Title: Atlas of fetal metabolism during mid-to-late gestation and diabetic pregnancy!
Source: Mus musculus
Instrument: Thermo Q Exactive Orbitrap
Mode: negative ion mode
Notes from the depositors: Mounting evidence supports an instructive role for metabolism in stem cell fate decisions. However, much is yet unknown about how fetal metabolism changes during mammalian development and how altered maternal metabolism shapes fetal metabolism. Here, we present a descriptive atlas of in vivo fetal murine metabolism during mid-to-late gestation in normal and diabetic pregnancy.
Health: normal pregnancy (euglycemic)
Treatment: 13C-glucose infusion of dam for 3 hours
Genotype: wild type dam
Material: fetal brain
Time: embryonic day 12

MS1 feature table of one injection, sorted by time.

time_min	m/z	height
12.55	398.037	2.6e4
12.55	234.003	2.3e4
12.55	501.014	2.0e4
12.55	86.023	1.8e4
12.55	687.069	1.7e4
12.55	126.054	1.5e4
12.55	127.050	1.4e4
12.55	152.070	1.3e4
12.55	73.679	1.3e4
12.55	130.094	1.3e4
12.55	191.047	1.1e4
12.55	129.999	1.1e4
12.61	364.024	2.3e5
12.61	320.045	1.6e5
12.61	342.030	1.3e5
12.61	182.954	6.7e4
12.61	358.007	6.6e4
12.61	707.073	4.9e4
12.61	320.137	4.0e4
12.61	723.041	2.5e4
12.61	184.951	2.1e4
12.61	441.967	1.8e4
12.61	172.023	1.4e4
12.61	107.520	1.3e4
12.61	180.065	1.2e4
12.61	184.893	1.2e4
12.61	328.046	1.1e4
12.61	183.101	1.1e4
12.61	172.141	9.9e3
12.66	364.012	5.0e4
12.66	319.980	3.6e4
12.66	360.041	1.8e4
12.66	306.165	1.5e4
12.66	86.023	1.4e4
12.66	148.060	1.3e4
12.66	112.998	1.2e4
12.72	386.006	4.7e4
12.72	379.987	2.3e4
12.72	172.096	1.3e4
12.72	187.059	9.2e3
